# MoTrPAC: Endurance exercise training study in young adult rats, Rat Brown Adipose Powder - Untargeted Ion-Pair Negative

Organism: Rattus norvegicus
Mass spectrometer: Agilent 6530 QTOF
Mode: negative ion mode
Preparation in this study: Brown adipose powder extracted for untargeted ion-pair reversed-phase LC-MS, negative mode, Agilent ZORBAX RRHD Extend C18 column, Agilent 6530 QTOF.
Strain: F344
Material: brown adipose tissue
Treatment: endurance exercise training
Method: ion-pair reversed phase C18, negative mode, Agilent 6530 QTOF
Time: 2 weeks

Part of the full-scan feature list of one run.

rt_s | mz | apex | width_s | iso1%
550 | 1187.232 | 2.4e3 | 3 | -
551 | 350.037 | 4.6e3 | 4 | -
551 | 938.177 | 3.6e3 | 4 | -
551 | 1149.211 | 3.1e3 | 9 | 85
551 | 218.968 | 2.1e3 | 4 | -
552 | 768.127 | 4.6e3 | 11 | -
552 | 1043.695 | 3.8e3 | 7 | 99
552 | 309.954 | 3.7e3 | 10 | -
552 | 730.077 | 3.0e3 | 7 | -
552 | 387.973 | 2.7e3 | 7 | -
553 | 403.054 | 1.1e4 | 7 | -
553 | 1194.864 | 7.6e3 | 5 | -
553 | 1195.196 | 6.8e3 | 5 | 26
553 | 120.981 | 4.5e3 | 8 | -
553 | 939.652 | 4.3e3 | 5 | 29
553 | 1150.693 | 4.2e3 | 6 | 73
553 | 304.062 | 3.6e3 | 7 | -
553 | 1124.852 | 3.6e3 | 5 | -
553 | 1125.185 | 2.8e3 | 5 | -
553 | 483.020 | 2.7e3 | 7 | -
553 | 974.204 | 2.7e3 | 6 | 36
553 | 271.984 | 2.6e3 | 6 | -
553 | 1134.141 | 2.4e3 | 7 | 31
554 | 960.147 | 7.8e3 | 8 | 18
554 | 923.101 | 6.0e3 | 7 | 36
554 | 536.069 | 5.6e3 | 6 | 22
554 | 1045.173 | 5.2e3 | 6 | -
554 | 1195.530 | 4.8e3 | 5 | 20
554 | 564.064 | 4.5e3 | 7 | -
554 | 1124.520 | 3.7e3 | 5 | -
554 | 1185.240 | 3.6e3 | 6 | 35
554 | 1045.671 | 3.0e3 | 6 | -
555 | 854.128 | 7.4e3 | 8 | 55
555 | 629.135 | 6.1e3 | 7 | 26
555 | 519.042 | 4.8e3 | 7 | -
555 | 308.004 | 2.9e3 | 8 | -
555 | 979.161 | 2.5e3 | 10 | -
556 | 1092.120 | 7.5e3 | 9 | 37
556 | 1181.671 | 7.4e3 | 7 | 34
556 | 311.977 | 6.5e3 | 9 | -
556 | 881.085 | 6.2e3 | 10 | 29
556 | 970.636 | 5.0e3 | 8 | 23
556 | 1182.174 | 4.7e3 | 8 | 28
556 | 1076.657 | 4.1e3 | 5 | -
556 | 610.082 | 2.3e3 | 5 | -
556 | 971.141 | 2.3e3 | 7 | -
556 | 1073.151 | 2.2e3 | 10 | 43
556 | 198.919 | 2.1e3 | 10 | -
557 | 557.092 | 8.2e3 | 12 | -
557 | 670.049 | 5.7e3 | 10 | 14
557 | 1120.117 | 4.7e3 | 5 | -
557 | 523.013 | 4.4e3 | 10 | -
557 | 1114.104 | 3.7e3 | 6 | 49
557 | 295.006 | 3.5e3 | 8 | -
557 | 903.068 | 3.2e3 | 5 | -
557 | 181.948 | 3.0e3 | 7 | -
557 | 506.041 | 3.0e3 | 5 | -
557 | 1044.696 | 2.3e3 | 9 | -
557 | 232.011 | 2.2e3 | 7 | -
557 | 1087.144 | 2.1e3 | 6 | -
558 | 676.064 | 7.8e3 | 5 | 19
558 | 163.937 | 4.3e3 | 7 | -
558 | 528.024 | 3.9e3 | 6 | -
558 | 909.082 | 3.1e3 | 4 | -
559 | 635.121 | 5.6e3 | 5 | 25
559 | 1079.174 | 5.0e3 | 4 | -
559 | 322.045 | 3.4e3 | 5 | -
559 | 868.138 | 2.8e3 | 4 | -
559 | 761.042 | 2.2e3 | 4 | -
560 | 698.118 | 1.0e4 | 5 | 22
560 | 837.088 | 9.7e3 | 4 | 25
560 | 1026.142 | 6.2e3 | 4 | 37
560 | 1048.123 | 5.7e3 | 4 | 32
560 | 987.119 | 3.9e3 | 5 | 30
560 | 1031.083 | 3.1e3 | 4 | -
561 | 626.051 | 6.6e3 | 4 | -
561 | 622.069 | 6.5e3 | 6 | 18
561 | 820.047 | 5.2e3 | 4 | -
561 | 1179.194 | 4.5e3 | 4 | -
561 | 1009.101 | 4.5e3 | 5 | 36
561 | 643.117 | 3.9e3 | 6 | 39
561 | 689.047 | 3.2e3 | 5 | 46
561 | 672.007 | 2.9e3 | 8 | -
561 | 1192.107 | 2.3e3 | 4 | -
562 | 1131.101 | 9.5e3 | 5 | 36
562 | 1170.123 | 5.1e3 | 4 | 50
562 | 1153.084 | 4.3e3 | 5 | 62
562 | 1072.110 | 2.2e3 | 11 | -
562 | 665.992 | 2.1e3 | 6 | -
563 | 289.018 | 3.1e3 | 5 | -
563 | 650.033 | 2.4e3 | 10 | -
564 | 706.000 | 5.1e3 | 7 | -
564 | 133.014 | 4.8e3 | 7 | -
564 | 1010.077 | 3.2e3 | 4 | -
565 | 691.051 | 1.1e4 | 7 | 21
565 | 707.016 | 7.3e3 | 7 | 28
565 | 861.073 | 6.3e3 | 10 | 42
565 | 704.041 | 4.4e3 | 7 | 22
565 | 953.136 | 3.9e3 | 8 | 45
565 | 726.030 | 3.3e3 | 7 | 21
565 | 644.029 | 3.1e3 | 6 | 39
566 | 710.059 | 3.6e3 | 8 | 41
567 | 1142.117 | 5.6e3 | 5 | 39
567 | 798.013 | 4.5e3 | 8 | 30
567 | 1164.100 | 3.4e3 | 5 | 41
567 | 975.119 | 2.7e3 | 8 | 37
568 | 386.033 | 6.2e3 | 5 | 21
568 | 524.113 | 5.6e3 | 6 | 33
568 | 803.104 | 3.4e3 | 4 | -
568 | 825.085 | 2.5e3 | 5 | -
568 | 620.015 | 2.1e3 | 6 | -
569 | 174.041 | 1.1e4 | 6 | 14
569 | 259.019 | 4.7e3 | 6 | -
569 | 371.070 | 2.5e3 | 4 | -
569 | 782.144 | 2.2e3 | 9 | -
570 | 217.004 | 3.5e3 | 19 | -
570 | 676.094 | 3.1e3 | 7 | 24
570 | 663.087 | 2.8e3 | 6 | -
571 | 698.123 | 5.8e3 | 6 | 27
571 | 354.043 | 2.6e3 | 6 | -
572 | 799.111 | 3.9e3 | 5 | -
572 | 821.093 | 3.8e3 | 6 | 34
572 | 1177.156 | 3.2e3 | 6 | 46
572 | 128.018 | 2.8e3 | 5 | -
573 | 673.053 | 1.1e4 | 6 | 24
573 | 610.057 | 5.3e3 | 6 | 23
573 | 695.034 | 5.0e3 | 6 | 19
574 | 489.074 | 2.4e3 | 5 | 43
575 | 633.127 | 3.6e3 | 12 | -
575 | 703.064 | 2.7e3 | 6 | 27
575 | 640.066 | 2.6e3 | 6 | 23
575 | 725.047 | 2.5e3 | 4 | -
575 | 326.192 | 2.3e3 | 11 | -
576 | 404.150 | 4.0e3 | 7 | 20
576 | 431.033 | 2.4e3 | 14 | -
577 | 749.190 | 8.1e3 | 6 | 30
578 | 750.002 | 7.6e3 | 7 | 19
578 | 791.082 | 5.4e3 | 7 | 32
578 | 834.979 | 3.5e3 | 6 | 29
578 | 576.075 | 2.8e3 | 6 | -
579 | 682.128 | 1.1e4 | 11 | 28
579 | 1183.081 | 6.0e3 | 5 | 40
579 | 659.009 | 4.6e3 | 7 | 29
579 | 1155.084 | 4.3e3 | 5 | 43
579 | 662.050 | 3.7e3 | 6 | -
579 | 1177.069 | 3.3e3 | 6 | 49
579 | 905.128 | 3.1e3 | 6 | 51
579 | 656.033 | 2.6e3 | 5 | -
579 | 813.064 | 2.5e3 | 8 | 25
579 | 743.984 | 2.3e3 | 7 | -
580 | 788.068 | 8.9e3 | 5 | 41
580 | 687.050 | 3.3e3 | 6 | 32
580 | 1170.214 | 2.2e3 | 6 | 69
581 | 810.050 | 4.2e3 | 6 | 36
582 | 1023.071 | 9.9e3 | 5 | 34
582 | 1045.053 | 4.6e3 | 5 | 41
582 | 885.041 | 3.6e3 | 5 | 23
583 | 160.044 | 5.8e3 | 4 | -
583 | 245.023 | 3.4e3 | 4 | -
583 | 115.004 | 3.3e3 | 6 | -
583 | 207.015 | 3.1e3 | 7 | -
583 | 464.000 | 3.0e3 | 6 | -
583 | 678.097 | 3.0e3 | 6 | 38
583 | 326.195 | 2.3e3 | 23 | -
583 | 135.030 | 2.3e3 | 8 | -
583 | 548.978 | 2.3e3 | 6 | -
584 | 402.996 | 8.4e3 | 7 | 15
584 | 526.995 | 5.7e3 | 6 | -
584 | 487.973 | 2.7e3 | 4 | -
585 | 59.015 | 5.5e3 | 10 | -
585 | 504.077 | 2.6e3 | 5 | 25
586 | 928.060 | 6.7e3 | 4 | 43
586 | 184.986 | 4.9e3 | 5 | -
586 | 543.082 | 4.6e3 | 5 | -
586 | 457.017 | 4.2e3 | 5 | -
586 | 849.027 | 4.0e3 | 4 | -
586 | 1185.092 | 4.0e3 | 5 | 49
586 | 369.277 | 3.4e3 | 6 | -
586 | 137.038 | 2.4e3 | 5 | -
587 | 195.993 | 4.1e3 | 4 | -
587 | 953.103 | 3.5e3 | 4 | 31
587 | 1100.164 | 3.5e3 | 4 | 43
587 | 381.986 | 2.8e3 | 4 | -
587 | 379.072 | 2.5e3 | 5 | -
587 | 282.954 | 2.5e3 | 4 | -
587 | 124.008 | 2.4e3 | 5 | -
588 | 575.006 | 2.8e3 | 4 | -
588 | 477.039 | 2.1e3 | 4 | -
588 | 1051.073 | 2.1e3 | 5 | -
589 | 670.049 | 8.7e3 | 5 | 14
589 | 1057.953 | 6.5e3 | 4 | -
589 | 216.910 | 3.4e3 | 4 | -
589 | 692.032 | 3.3e3 | 5 | -
589 | 709.114 | 3.1e3 | 5 | 21
589 | 1079.934 | 3.0e3 | 4 | -
590 | 1001.986 | 4.7e3 | 5 | -
591 | 194.928 | 1.1e4 | 7 | -
591 | 904.019 | 6.1e3 | 4 | -
591 | 760.072 | 3.1e3 | 5 | 32
591 | 800.034 | 2.2e3 | 5 | -
